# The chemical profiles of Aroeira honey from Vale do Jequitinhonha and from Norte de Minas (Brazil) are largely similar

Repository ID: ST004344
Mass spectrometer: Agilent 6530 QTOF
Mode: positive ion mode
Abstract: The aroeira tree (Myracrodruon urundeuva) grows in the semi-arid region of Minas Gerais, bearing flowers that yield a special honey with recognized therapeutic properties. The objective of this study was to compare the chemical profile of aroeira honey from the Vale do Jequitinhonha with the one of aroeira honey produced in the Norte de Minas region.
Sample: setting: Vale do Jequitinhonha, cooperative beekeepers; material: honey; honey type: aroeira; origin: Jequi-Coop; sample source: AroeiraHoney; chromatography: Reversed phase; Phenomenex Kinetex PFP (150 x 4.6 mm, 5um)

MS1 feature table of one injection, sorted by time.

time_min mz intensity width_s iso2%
10.16 307.109 1.2e3 11 -
10.17 171.092 1.5e3 6 -
10.17 167.060 1.3e3 9 -
10.17 132.081 1.1e3 3 -
10.17 232.028 1.1e3 8 -
10.17 158.097 1.1e3 7 -
10.18 137.059 1.7e3 11 -
10.18 159.008 1.1e3 4 -
10.18 517.226 1.1e3 10 -
10.18 365.108 1.1e3 5 -
10.19 200.106 2.7e3 4 -
10.19 134.060 2.5e3 5 -
10.19 211.029 1.8e3 4 -
10.19 217.104 1.5e3 6 -
10.19 213.071 1.5e3 6 -
10.19 414.165 1.5e3 4 -
10.19 159.012 1.2e3 5 -
10.20 348.105 2.9e3 31 -
10.20 261.128 2.6e3 15 -
10.20 109.070 1.8e3 25 -
10.20 387.141 1.4e3 10 -
10.20 259.151 1.2e3 20 -
10.20 295.148 1.1e3 4 -
10.21 249.146 1.4e3 6 -
10.21 110.070 1.4e3 29 -
10.22 227.109 3.0e3 9 -
10.22 209.155 2.4e3 4 -
10.22 308.112 2.3e3 16 -
10.22 333.183 1.5e3 7 -
10.22 321.096 1.5e3 19 -
10.22 125.096 1.2e3 6 -
10.22 265.022 1.2e3 5 -
10.22 495.241 1.2e3 6 -
10.22 388.137 1.1e3 4 -
10.23 123.099 3.7e3 54 -
10.23 335.097 1.6e3 14 -
10.24 315.153 1.8e3 13 -
10.24 142.946 1.1e3 7 -
10.24 181.085 2.6e3 4 -
10.24 241.097 2.5e3 4 -
10.24 262.107 1.6e3 15 -
10.24 375.120 1.6e3 9 -
10.24 116.931 1.1e3 6 -
10.25 353.152 1.9e3 8 -
10.25 149.055 1.7e3 7 -
10.25 305.156 1.2e3 3 -
10.25 105.034 1.2e3 3 -
10.26 153.127 3.8e3 4 -
10.26 273.100 3.8e3 5 -
10.26 338.093 2.3e3 9 -
10.26 297.097 2.2e3 6 -
10.26 150.119 1.5e3 6 -
10.26 269.129 1.4e3 5 -
10.27 141.127 2.0e3 4 -
10.27 195.156 1.9e3 4 -
10.27 306.108 1.2e3 3 -
10.28 159.067 3.5e3 2 -
10.28 123.116 2.2e3 7 -
10.28 323.139 1.8e3 6 -
10.28 369.149 1.1e3 5 -
10.29 309.106 2.9e3 3 -
10.29 189.127 3.8e3 4 -
10.29 119.085 3.1e3 4 -
10.29 135.116 2.6e3 6 -
10.29 161.132 2.5e3 4 -
10.29 147.115 2.1e3 5 -
10.29 394.175 1.3e3 4 -
10.29 179.142 1.1e3 4 -
10.30 165.128 3.1e3 4 -
10.30 439.186 2.4e3 6 -
10.30 416.247 1.7e3 4 -
10.30 369.143 1.3e3 6 -
10.30 225.109 1.3e3 4 -
10.30 351.141 1.2e3 3 -
10.30 185.109 1.2e3 5 -
10.31 315.157 1.8e3 4 -
10.31 150.111 1.7e3 6 -
10.31 475.205 1.6e3 6 -
10.31 109.065 1.3e3 4 -
10.31 242.116 1.1e3 6 -
10.31 399.223 1.1e3 2 -
10.32 109.039 1.6e3 4 -
10.32 150.127 1.3e3 4 -
10.33 270.112 3.3e3 5 -
10.33 378.093 2.1e3 2 -
10.33 372.077 1.8e3 4 -
10.33 279.158 1.4e3 30 -
10.33 122.131 1.3e3 18 -
10.33 233.135 1.2e3 6 -
10.33 330.124 1.1e3 4 -
10.33 144.101 1.1e3 28 -
10.33 107.049 1.1e3 16 -
10.34 240.942 3.0e3 329 -
10.34 258.113 2.4e3 5 -
10.34 367.065 1.4e3 20 -
10.34 300.218 1.1e3 3 -
10.34 224.106 1.1e3 3 -
10.35 265.024 1.6e3 14 -
10.35 388.129 1.3e3 23 -
10.35 416.160 1.3e3 3 -
